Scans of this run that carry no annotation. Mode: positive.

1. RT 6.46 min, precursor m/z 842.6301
- W (0-8%): 759.5717
- M (8-33%): 184.0732
- S (33-100%): 784.5838,842.6268

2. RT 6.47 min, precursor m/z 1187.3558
- W (0-8%): 772.5772,780.5459,781.5612,809.5878
- M (8-33%): 184.0741,747.4904,758.5644,782.5582,785.5822,807.5607,808.5796
- S (33-100%): 784.5812,806.5660,1187.3439

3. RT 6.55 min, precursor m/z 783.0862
- W (0-8%): 124.9998
- M (8-33%): 185.0757
- S (33-100%): 184.0724

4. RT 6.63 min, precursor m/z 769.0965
- W (0-8%): 124.9997,186.0770,627.5259,628.5333,760.5836,767.1365
- M (8-33%): 185.0752
- S (33-100%): 184.0728

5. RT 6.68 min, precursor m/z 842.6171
- W (0-8%): 759.5803,769.6091,834.6029
- S (33-100%): 184.0731,784.5826

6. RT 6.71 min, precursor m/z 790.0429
- W (0-8%): 146.9853,761.5831
- M (8-33%): 185.0739,186.0761,585.5184,607.5062,649.5159,649.5382,768.5812,785.5836,790.0344
- S (33-100%): 184.0739,605.5466,731.4955

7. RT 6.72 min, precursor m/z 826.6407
- W (0-8%): 743.5743,766.5859
- M (8-33%): 184.0728
- S (33-100%): 768.5857

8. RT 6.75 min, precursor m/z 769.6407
- W (0-8%): 124.9991,762.5898,767.1358
- M (8-33%): 185.0760,628.5353
- S (33-100%): 184.0735,760.5818,761.5865

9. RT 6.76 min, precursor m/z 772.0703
- W (0-8%): 185.0760,599.4968,600.5009,723.4894,724.4916,762.5970,770.1205
- M (8-33%): 760.5837,761.5853,772.0683
- S (33-100%): 184.0730

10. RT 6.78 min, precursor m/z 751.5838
- W (0-8%): 203.1797,364.2600,365.2645,484.2800,609.5238
- M (8-33%): 387.2876,388.2921,485.2822,733.5325
- S (33-100%): 361.2736,362.2772,390.2761,391.2803,610.5267

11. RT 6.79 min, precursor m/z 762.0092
- W (0-8%): 86.0975,124.9997,759.1522
- M (8-33%): 185.0755
- S (33-100%): 184.0726

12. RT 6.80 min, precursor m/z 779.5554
- W (0-8%): 184.0721,389.2987,577.5179,607.5576,637.5462,651.4396,666.2726,720.5433,760.5647,760.5947
- M (8-33%): 478.3305,504.3405,638.5527
- S (33-100%): 779.5592

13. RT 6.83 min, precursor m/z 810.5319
- W (0-8%): 86.0984,166.0634,184.8576,184.9623,185.0714,185.1682,506.3591,524.3699,526.3277,627.5295
- M (8-33%): 125.0008,808.0118
- S (33-100%): 184.0734

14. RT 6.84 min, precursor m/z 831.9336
- W (0-8%): 125.0015,185.0785,649.5129,744.5710,744.5928,772.5565,773.6176,786.6042,812.5740,820.6256
- M (8-33%): 812.6086
- S (33-100%): 184.0738,810.5995,811.5941

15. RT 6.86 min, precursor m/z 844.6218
- W (0-8%): 659.5914
- M (8-33%): 184.0733,761.5833
- S (33-100%): 786.5934,844.6185

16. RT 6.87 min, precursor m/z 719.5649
- W (0-8%): 185.0759,577.5178
- M (8-33%): 184.0730
- S (33-100%): 578.5200,719.5645

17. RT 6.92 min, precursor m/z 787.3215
- W (0-8%): 86.0978,184.8563,184.9621,524.3711,525.3741,604.5359
- M (8-33%): 125.0000,785.0921
- S (33-100%): 184.0729,185.0751

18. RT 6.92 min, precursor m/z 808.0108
- W (0-8%): 185.0750,603.5406
- M (8-33%): 625.5098,749.5100
- S (33-100%): 184.0734,786.5996,787.6039,788.6066

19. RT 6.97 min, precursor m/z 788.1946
- W (0-8%): 86.0980,125.0001,786.0878
- M (8-33%): 186.0775
- S (33-100%): 184.0730,185.0760

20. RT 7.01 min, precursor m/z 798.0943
- W (0-8%): 124.9989,502.3250,625.5149,626.5154,749.5097,750.5058,788.6005,796.0565
- M (8-33%): 185.0752,798.0838
- S (33-100%): 184.0729,786.5961,787.5978

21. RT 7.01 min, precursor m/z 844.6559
- M (8-33%): 184.0729
- S (33-100%): 786.5977

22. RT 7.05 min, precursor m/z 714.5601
- W (0-8%): 280.3003,293.2845,460.2798,696.5320
- M (8-33%): 573.5219
- S (33-100%): 337.2738,378.2772

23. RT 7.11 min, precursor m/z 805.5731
- W (0-8%): 185.0768,385.2732,502.3240,506.3620,603.5297,622.4854,664.5798,718.5632,746.4981,765.4662,782.5786
- M (8-33%): 184.0720,747.5995
- S (33-100%): 805.5736

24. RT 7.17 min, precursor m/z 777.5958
- W (0-8%): 184.0730,294.3151,295.3199,307.2992,308.3022,508.2847,509.2869,635.5384
- M (8-33%): 759.5505
- S (33-100%): 385.2743,386.2775,392.2929,393.2953,636.5416

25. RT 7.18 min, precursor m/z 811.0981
- W (0-8%): 124.9998,185.0751,809.5825
- S (33-100%): 184.0734

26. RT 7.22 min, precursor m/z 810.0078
- W (0-8%): 125.0000,808.0089
- S (33-100%): 184.0732

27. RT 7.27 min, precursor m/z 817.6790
- W (0-8%): 185.0749,186.0751,465.3461,634.5174,655.6073,758.5153,799.6632,815.0522
- M (8-33%): 184.0727,759.6323
- S (33-100%): 817.6707

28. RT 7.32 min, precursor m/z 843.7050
- W (0-8%): 784.5334
- M (8-33%): 184.0723
- S (33-100%): 785.6473

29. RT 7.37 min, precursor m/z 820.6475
- W (0-8%): 761.5310
- S (33-100%): 184.0733,762.5985

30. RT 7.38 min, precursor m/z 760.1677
- W (0-8%): 124.9999,185.0761
- S (33-100%): 184.0738

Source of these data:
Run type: pooled QC
Title: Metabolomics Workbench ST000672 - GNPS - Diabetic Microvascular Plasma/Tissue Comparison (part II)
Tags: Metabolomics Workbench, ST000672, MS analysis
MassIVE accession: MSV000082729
